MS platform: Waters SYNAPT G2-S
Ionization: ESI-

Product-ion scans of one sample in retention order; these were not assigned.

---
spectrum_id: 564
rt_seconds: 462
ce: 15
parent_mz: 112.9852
peakList:
  65.809: 5.7
  99.925: 100.0

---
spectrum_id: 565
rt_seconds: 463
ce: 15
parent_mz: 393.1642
peakList:
  116.010: 5.0
  130.966: 7.1
  183.010: 45.9
  184.012: 4.8
  189.129: 4.0
  325.180: 100.0
  326.180: 16.5
  326.188: 5.8
  327.176: 4.0

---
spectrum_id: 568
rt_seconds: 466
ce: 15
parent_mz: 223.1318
peakList:
  96.959: 70.0
  99.924: 22.9
  143.900: 25.7
  223.129: 100.0

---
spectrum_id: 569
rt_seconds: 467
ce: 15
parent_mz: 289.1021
peakList:
  96.959: 100.0
  100.934: 6.8
  106.980: 12.3
  159.867: 6.2
  218.758: 10.4
  248.726: 5.8

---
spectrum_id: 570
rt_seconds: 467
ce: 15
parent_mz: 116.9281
peakList:
  83.930: 15.0
  99.917: 34.6
  99.925: 86.7
  99.930: 16.6
  116.927: 100.0

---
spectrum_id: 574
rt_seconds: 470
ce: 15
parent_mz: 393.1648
peakList:
  102.932: 5.5
  102.949: 4.2
  119.049: 7.0
  183.011: 37.7
  184.015: 5.6
  197.027: 6.1
  325.181: 100.0
  326.182: 17.0
  327.169: 4.9
  327.178: 8.8

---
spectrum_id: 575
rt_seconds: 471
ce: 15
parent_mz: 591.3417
peakList:
  97.969: 30.0
  107.907: 18.9
  112.985: 40.0
  129.938: 17.8
  187.097: 31.1
  196.988: 17.8
  217.021: 15.6
  233.063: 17.8
  234.870: 53.3
  277.007: 25.6
  367.452: 44.4
  417.256: 23.3
  419.268: 22.2
  440.197: 15.6
  471.334: 22.2
  501.263: 20.0
  559.532: 21.1
  591.344: 100.0

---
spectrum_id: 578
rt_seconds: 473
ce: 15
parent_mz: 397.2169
peakList:
  59.015: 11.3
  102.935: 13.7
  107.050: 16.5
  133.012: 12.5
  146.922: 12.0
  148.918: 12.0
  159.117: 22.2
  164.071: 19.9
  206.065: 14.8
  217.840: 11.3
  221.823: 10.8
  223.170: 20.5
  225.834: 12.5
  228.086: 10.8
  283.842: 18.2
  289.237: 15.9
  326.185: 15.9
  329.181: 19.4
  343.100: 17.1
  351.162: 14.8
  369.114: 15.4
  397.217: 100.0

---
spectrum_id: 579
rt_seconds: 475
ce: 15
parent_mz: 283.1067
peakList:
  99.924: 4.8
  131.896: 5.1
  174.867: 6.0
  197.117: 8.7
  203.862: 7.8
  220.863: 6.3
  236.857: 4.8
  237.032: 5.4
  251.044: 41.6
  252.053: 6.3
  255.060: 4.8
  256.110: 4.8
  260.711: 4.5
  263.726: 4.8
  265.178: 14.8
  266.990: 4.8
  267.076: 66.0
  268.050: 4.5
  268.079: 16.0
  268.087: 42.5
  269.093: 6.6
  283.106: 100.0

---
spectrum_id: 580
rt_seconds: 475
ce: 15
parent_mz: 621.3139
peakList:
  116.928: 27.1
  129.018: 42.4
  172.104: 25.4
  187.005: 54.2
  187.064: 25.4
  213.053: 33.9
  214.901: 32.2
  220.874: 45.8
  283.116: 39.0
  316.944: 45.8
  324.108: 100.0
  325.181: 25.4
  348.117: 25.4
  355.793: 32.2
  396.998: 71.2
  399.213: 45.8
  440.204: 45.8
  460.429: 61.0
  464.176: 54.2
  557.324: 33.9
  560.320: 61.0
  580.075: 30.5

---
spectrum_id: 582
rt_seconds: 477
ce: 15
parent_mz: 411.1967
peakList:
  85.030: 8.8
  99.007: 4.5
  99.044: 4.6
  113.023: 10.7
  235.168: 100.0
  236.170: 10.2

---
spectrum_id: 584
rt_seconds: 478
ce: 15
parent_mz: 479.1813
peakList:
  73.890: 17.5
  79.958: 30.7
  84.039: 16.5
  99.927: 27.8
  146.937: 27.8
  183.011: 30.9
  193.247: 40.2
  206.896: 100.0
  213.132: 19.6
  217.029: 17.5
  240.821: 19.6
  247.169: 42.3
  259.849: 19.6
  265.146: 33.0
  326.797: 22.7
  327.163: 17.5
  330.181: 24.7
  347.062: 17.5
  348.780: 18.6
  375.133: 16.5
  412.227: 40.2
  442.680: 21.7

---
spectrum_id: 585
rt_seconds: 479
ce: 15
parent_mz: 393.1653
peakList:
  102.933: 7.2
  119.052: 9.1
  123.112: 5.6
  147.081: 4.7
  183.011: 81.2
  184.015: 6.9
  325.181: 100.0
  326.184: 33.1
  327.161: 5.0
  327.184: 5.7
  330.954: 5.9
  341.189: 4.5
  350.211: 4.5

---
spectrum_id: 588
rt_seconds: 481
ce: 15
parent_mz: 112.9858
peakList:
  89.466: 22.6
  99.924: 100.0
  99.928: 37.3

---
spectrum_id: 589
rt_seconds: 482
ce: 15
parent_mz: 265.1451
peakList:
  96.960: 65.0
  100.932: 15.0
  146.905: 15.0
  157.121: 47.0
  159.891: 64.0
  164.891: 25.0
  265.141: 100.0

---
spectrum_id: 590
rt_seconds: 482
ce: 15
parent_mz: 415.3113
peakList:
  101.923: 100.0
  111.081: 50.0
  148.899: 60.0
  149.940: 76.7
  193.920: 86.7
  194.926: 50.0
  204.893: 86.7
  207.090: 56.7
  211.128: 46.7
  253.085: 93.3
  280.848: 66.7
  283.217: 73.3
  289.948: 63.3
  303.191: 63.3
  313.175: 46.7
  355.999: 80.0

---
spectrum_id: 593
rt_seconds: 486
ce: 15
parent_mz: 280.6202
peakList:
  96.960: 100.0
  100.933: 61.0
  101.022: 39.0
  148.892: 28.6
  151.914: 28.6
  193.065: 45.5
  197.900: 19.5
  213.162: 22.1
  215.163: 36.4
  216.006: 24.7
  251.044: 50.6
  252.054: 58.0
  267.074: 52.0

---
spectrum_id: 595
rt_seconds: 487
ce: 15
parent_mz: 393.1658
peakList:
  102.947: 4.9
  146.921: 8.4
  146.938: 11.6
  171.872: 6.8
  183.011: 42.1
  184.017: 4.9
  197.028: 4.5
  215.164: 4.5
  278.837: 6.6
  325.181: 100.0
  326.182: 21.1
  326.803: 4.5
  327.187: 6.7

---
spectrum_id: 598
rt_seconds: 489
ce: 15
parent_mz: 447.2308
peakList:
  75.009: 5.9
  95.012: 5.4
  113.024: 6.9
  129.017: 4.6
  130.965: 12.0
  174.931: 4.6
  200.978: 3.8
  206.938: 4.1
  312.768: 5.1
  317.285: 10.2
  353.148: 3.8
  381.237: 5.1
  383.249: 3.8
  389.233: 3.8
  430.213: 4.1
  447.232: 100.0

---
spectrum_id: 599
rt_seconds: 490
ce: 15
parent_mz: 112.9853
peakList:
  99.926: 100.0

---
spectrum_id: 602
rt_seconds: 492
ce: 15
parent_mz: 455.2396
peakList:
  86.985: 1.7
  89.996: 0.9
  96.960: 8.2
  99.050: 0.8
  115.919: 1.3
  182.161: 0.7
  208.826: 0.7
  283.203: 0.7
  284.352: 1.0
  286.089: 1.0
  295.702: 0.7
  313.150: 0.9
  320.763: 0.8
  329.284: 0.8
  345.278: 0.9
  361.078: 0.9
  365.164: 0.8
  389.261: 0.8
  391.282: 3.7
  391.321: 0.7
  426.063: 0.7
  455.239: 100.0

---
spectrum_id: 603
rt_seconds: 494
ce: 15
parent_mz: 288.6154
peakList:
  96.959: 100.0
  124.007: 52.2
  130.063: 38.9
  136.936: 27.5
  138.910: 49.3
  143.900: 21.7
  160.892: 31.9
  188.158: 23.2
  204.968: 31.9
  219.025: 27.5
  224.994: 39.1
  234.202: 26.1
  235.021: 52.2
  261.057: 49.3

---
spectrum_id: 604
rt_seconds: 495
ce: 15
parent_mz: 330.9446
peakList:
  172.062: 30.0
  265.043: 36.0
  314.147: 100.0
  315.158: 82.0

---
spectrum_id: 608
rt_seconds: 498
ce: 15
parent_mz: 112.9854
peakList:
  89.093: 22.2
  99.924: 100.0
  100.038: 24.4

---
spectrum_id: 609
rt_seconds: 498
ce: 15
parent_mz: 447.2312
peakList:
  151.965: 64.7
  154.913: 44.1
  183.175: 44.1
  196.911: 61.8
  238.834: 58.8
  298.219: 82.4
  314.975: 55.9
  336.024: 47.1
  338.343: 47.1
  344.972: 44.1
  400.241: 70.6
  422.920: 100.0
  437.777: 41.2

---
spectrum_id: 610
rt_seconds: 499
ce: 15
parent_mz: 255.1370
peakList:
  116.930: 60.0
  117.929: 100.0
  134.035: 88.0
  134.906: 64.0
  147.912: 64.0
  148.901: 80.0
  220.875: 60.0

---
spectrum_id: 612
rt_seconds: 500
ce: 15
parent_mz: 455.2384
peakList:
  67.002: 2.7
  84.071: 3.3
  96.961: 9.9
  102.860: 2.8
  123.990: 3.5
  173.072: 2.6
  206.896: 3.5
  287.108: 3.7
  287.776: 3.3
  295.044: 5.6
  304.960: 3.0
  321.205: 4.1
  329.824: 2.9
  332.373: 2.6
  333.809: 3.6
  338.250: 3.5
  373.263: 4.2
  375.281: 3.7
  391.230: 4.0
  417.022: 3.4
  438.922: 3.8
  455.239: 100.0

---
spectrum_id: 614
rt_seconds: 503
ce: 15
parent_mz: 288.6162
peakList:
  91.862: 60.9
  143.897: 78.3
  184.055: 87.0
  199.850: 100.0
  230.833: 78.3
  275.930: 73.9

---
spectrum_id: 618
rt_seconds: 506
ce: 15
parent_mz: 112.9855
peakList:
  99.925: 100.0

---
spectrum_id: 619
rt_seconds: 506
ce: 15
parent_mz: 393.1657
peakList:
  64.902: 5.9
  101.952: 4.6
  102.947: 4.5
  150.919: 6.2
  151.116: 4.6
  183.011: 63.6
  184.020: 21.6
  225.058: 9.8
  306.079: 4.3
  321.664: 4.3
  325.180: 100.0
  326.184: 17.6
